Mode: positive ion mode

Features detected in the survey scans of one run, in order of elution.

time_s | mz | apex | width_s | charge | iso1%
244 | 143.960 | 1.1e1 | 5 | - | -
244 | 182.982 | 1.0e1 | 5 | - | -
245 | 582.135 | 8.1e0 | 4 | - | -
245 | 787.228 | 2.2e1 | 2 | - | -
245 | 114.977 | 1.0e1 | 3 | - | -
246 | 293.072 | 2.2e1 | 2 | - | -
246 | 1069.108 | 4.1e0 | 5 | - | -
246 | 431.101 | 1.6e1 | 3 | - | -
247 | 112.017 | 1.6e1 | 4 | - | -
247 | 169.047 | 3.0e0 | 4 | - | -
247 | 581.173 | 1.4e1 | 3 | - | -
247 | 115.965 | 1.0e1 | 8 | - | -
248 | 102.088 | 7.7e0 | 4 | - | -
248 | 902.131 | 1.0e1 | 3 | - | -
249 | 186.958 | 2.4e1 | 4 | - | -
249 | 330.556 | 3.5e1 | 5 | - | -
249 | 592.113 | 3.1e1 | 3 | - | -
249 | 568.809 | 1.5e1 | 2 | - | -
249 | 331.051 | 1.3e1 | 3 | - | -
250 | 587.140 | 3.6e1 | 4 | - | -
250 | 548.160 | 2.1e1 | 5 | - | -
251 | 100.507 | 8.0e0 | 4 | - | -
252 | 112.953 | 6.0e0 | 8 | - | -
252 | 102.093 | 1.2e1 | 9 | - | -
253 | 158.005 | 1.7e1 | 4 | - | -
254 | 476.313 | 2.1e1 | 3 | - | -
254 | 345.555 | 6.1e0 | 3 | - | -
255 | 169.981 | 1.3e1 | 7 | - | -
255 | 102.012 | 7.1e0 | 7 | - | -
255 | 241.885 | 5.1e0 | 11 | - | -
256 | 111.982 | 2.1e1 | 2 | - | -
256 | 143.964 | 1.2e1 | 4 | - | -
256 | 117.938 | 5.4e0 | 5 | - | -
256 | 111.517 | 4.1e0 | 4 | - | -
256 | 655.137 | 3.0e0 | 4 | - | -
257 | 650.105 | 3.2e1 | 3 | - | -
257 | 434.117 | 2.9e1 | 2 | - | -
257 | 597.664 | 2.6e1 | 5 | - | -
258 | 158.002 | 1.8e1 | 6 | - | -
258 | 648.581 | 1.6e1 | 4 | - | -
258 | 594.166 | 1.4e1 | 5 | - | -
258 | 647.083 | 5.1e0 | 3 | - | -
259 | 114.973 | 1.5e1 | 7 | - | -
259 | 577.167 | 9.2e0 | 3 | - | -
259 | 102.029 | 7.1e0 | 4 | - | -
259 | 112.516 | 6.1e0 | 6 | - | -
259 | 139.021 | 5.1e0 | 7 | - | -
259 | 165.987 | 4.1e0 | 5 | - | -
259 | 159.970 | 1.2e1 | 3 | - | -
260 | 111.523 | 5.1e0 | 4 | - | -
260 | 110.519 | 3.0e0 | 3 | - | -
260 | 117.966 | 5.1e0 | 4 | - | -
262 | 100.513 | 7.1e0 | 6 | - | -
262 | 179.071 | 3.5e1 | 3 | - | -
262 | 171.993 | 1.4e1 | 7 | - | -
262 | 518.211 | 6.1e0 | 3 | - | -
263 | 197.083 | 2.3e1 | 3 | - | -
264 | 810.113 | 2.6e1 | 4 | - | -
264 | 841.132 | 2.9e1 | 3 | - | -
265 | 819.196 | 2.8e1 | 3 | - | -
265 | 623.138 | 2.3e1 | 4 | - | -
265 | 158.006 | 2.0e1 | 7 | - | -
265 | 611.165 | 1.5e1 | 6 | - | -
265 | 678.587 | 1.5e1 | 3 | - | -
266 | 219.106 | 1.6e1 | 4 | - | -
266 | 177.059 | 1.3e1 | 3 | - | -
266 | 102.014 | 7.1e0 | 6 | - | -
266 | 126.958 | 5.1e0 | 7 | - | -
266 | 631.635 | 3.0e0 | 2 | - | -
267 | 481.238 | 3.5e1 | 4 | - | -
268 | 579.172 | 2.4e1 | 4 | - | -
268 | 100.508 | 1.1e1 | 6 | - | -
269 | 565.155 | 1.8e1 | 6 | - | -
269 | 111.985 | 1.5e1 | 10 | - | -
269 | 129.962 | 2.0e0 | 3 | - | -
270 | 536.238 | 1.2e1 | 5 | - | -
270 | 736.731 | 1.0e1 | 2 | - | -
270 | 112.519 | 5.1e0 | 4 | - | -
270 | 127.043 | 4.1e0 | 3 | - | -
271 | 715.144 | 2.3e1 | 4 | - | -
271 | 682.138 | 1.9e1 | 3 | - | -
271 | 111.520 | 7.1e0 | 3 | - | -
271 | 101.505 | 3.0e0 | 2 | - | -
272 | 593.152 | 1.1e1 | 3 | - | -
272 | 689.253 | 3.0e0 | 3 | - | -
273 | 186.958 | 3.6e1 | 11 | - | -
273 | 564.365 | 1.3e1 | 3 | - | -
273 | 112.968 | 1.2e1 | 5 | - | -
273 | 172.004 | 1.1e1 | 4 | - | -
273 | 102.093 | 9.1e0 | 11 | - | -
274 | 110.020 | 1.5e1 | 11 | - | -
275 | 115.965 | 1.3e1 | 19 | - | -
275 | 102.020 | 6.1e0 | 5 | - | -
276 | 169.983 | 1.8e1 | 6 | - | -
276 | 140.959 | 4.1e0 | 3 | - | -
276 | 415.144 | 4.1e0 | 3 | - | -
276 | 143.958 | 1.1e1 | 8 | - | -
276 | 149.958 | 6.6e0 | 4 | - | -
277 | 156.972 | 1.5e1 | 4 | - | -
277 | 139.962 | 5.1e0 | 5 | - | -
277 | 581.154 | 2.5e1 | 3 | - | -
278 | 175.074 | 4.1e0 | 5 | - | -
278 | 100.511 | 1.2e1 | 7 | - | -
279 | 577.155 | 2.0e1 | 6 | - | -
279 | 137.064 | 1.3e1 | 2 | - | -
280 | 115.967 | 1.3e1 | 7 | - | -
280 | 788.189 | 1.7e1 | 3 | - | -
280 | 236.178 | 4.1e0 | 2 | - | -
280 | 279.170 | 2.0e0 | 5 | - | -
281 | 129.953 | 4.1e0 | 5 | - | -
281 | 391.289 | 4.1e0 | 5 | - | -
282 | 331.163 | 2.3e1 | 3 | - | -
283 | 111.985 | 1.9e1 | 6 | - | -
283 | 111.517 | 7.1e0 | 5 | - | -
283 | 526.078 | 3.0e0 | 5 | - | -
283 | 241.884 | 8.1e0 | 5 | - | -
283 | 127.970 | 3.0e0 | 3 | - | -
284 | 102.087 | 5.1e0 | 5 | - | -
284 | 498.266 | 2.0e0 | 4 | - | -
285 | 159.967 | 1.1e1 | 7 | - | -
285 | 175.047 | 2.0e0 | 5 | - | -
285 | 479.118 | 3.3e1 | 4 | - | -
285 | 577.174 | 2.4e1 | 4 | - | -
285 | 102.016 | 6.1e0 | 3 | - | -
286 | 802.268 | 7.1e0 | 3 | - | -
286 | 355.121 | 4.1e0 | 4 | - | -
288 | 100.510 | 1.1e1 | 9 | - | -
288 | 500.274 | 3.0e0 | 3 | - | -
289 | 110.020 | 1.3e1 | 6 | - | -
290 | 171.989 | 9.1e0 | 4 | - | -
290 | 117.937 | 8.1e0 | 5 | - | -
290 | 165.052 | 1.5e1 | 2 | - | -
291 | 856.144 | 1.2e1 | 4 | - | -
291 | 810.111 | 1.0e1 | 4 | - | -
292 | 793.188 | 2.3e1 | 5 | - | -
292 | 1594.322 | 1.9e1 | 4 | - | -
292 | 413.073 | 2.2e1 | 3 | - | -
292 | 823.162 | 1.7e1 | 2 | - | -
292 | 112.968 | 7.1e0 | 5 | - | -
293 | 770.205 | 2.4e1 | 4 | - | -
293 | 596.172 | 9.1e0 | 4 | - | -
293 | 258.903 | 5.1e0 | 4 | - | -
293 | 117.965 | 6.1e0 | 7 | - | -
294 | 481.155 | 3.0e0 | 4 | - | -
294 | 347.073 | 2.1e1 | 4 | - | -
295 | 201.008 | 5.1e0 | 3 | - | -
296 | 139.987 | 9.1e0 | 5 | - | -
297 | 577.164 | 3.3e1 | 4 | - | -
297 | 114.974 | 1.2e1 | 6 | - | -
297 | 580.174 | 1.2e1 | 4 | - | -
297 | 102.090 | 1.0e1 | 8 | - | -
297 | 130.010 | 6.1e0 | 6 | - | -
297 | 125.974 | 4.1e0 | 4 | - | -
298 | 110.019 | 1.9e1 | 9 | - | -
298 | 186.958 | 3.3e1 | 4 | - | -
298 | 115.968 | 1.4e1 | 6 | - | -
298 | 355.118 | 1.2e1 | 3 | - | -
299 | 140.959 | 6.1e0 | 3 | - | -
300 | 145.930 | 1.8e1 | 3 | - | -
300 | 114.971 | 1.4e1 | 3 | - | -
300 | 117.931 | 9.1e0 | 4 | - | -
300 | 241.894 | 8.1e0 | 4 | - | -
300 | 157.028 | 2.0e0 | 4 | - | -
300 | 741.205 | 1.0e1 | 4 | - | -
301 | 594.270 | 2.0e1 | 4 | - | -
301 | 578.141 | 1.3e1 | 5 | - | -
301 | 172.001 | 1.2e1 | 8 | - | -
301 | 156.971 | 1.2e1 | 3 | - | -
301 | 596.168 | 7.1e0 | 5 | - | -
301 | 1330.361 | 2.0e0 | 3 | - | -
302 | 189.102 | 1.2e1 | 2 | - | -
303 | 655.196 | 2.2e1 | 4 | - | -
303 | 171.993 | 1.1e1 | 5 | - | -
303 | 341.150 | 8.1e0 | 5 | - | -
303 | 154.995 | 1.5e1 | 3 | - | -
304 | 114.975 | 1.4e1 | 4 | - | -
304 | 137.983 | 5.1e0 | 5 | - | -
305 | 208.949 | 6.2e0 | 6 | - | -
305 | 560.154 | 2.0e0 | 2 | - | -
305 | 728.357 | 2.0e0 | 5 | - | -
305 | 169.982 | 1.3e1 | 3 | - | -
306 | 195.912 | 3.0e0 | 4 | - | -
306 | 447.194 | 5.6e0 | 3 | - | -
306 | 799.134 | 3.0e0 | 3 | - | -
306 | 160.972 | 3.0e0 | 4 | - | -
307 | 743.223 | 2.6e1 | 5 | - | -
307 | 145.936 | 1.4e1 | 10 | - | -
307 | 111.517 | 7.1e0 | 5 | - | -
307 | 794.125 | 7.1e0 | 4 | - | -
307 | 533.158 | 6.1e0 | 3 | - | -
308 | 569.197 | 2.7e1 | 4 | - | -
308 | 100.507 | 1.1e1 | 6 | - | -
308 | 802.225 | 1.7e1 | 2 | - | -
308 | 803.217 | 1.3e1 | 4 | - | -
309 | 158.003 | 2.0e1 | 6 | - | -
310 | 115.961 | 9.1e0 | 3 | - | -
310 | 414.051 | 3.0e0 | 4 | - | -
311 | 303.881 | 5.1e0 | 5 | - | -
311 | 112.975 | 3.1e0 | 3 | - | -
312 | 154.992 | 1.9e1 | 4 | - | -
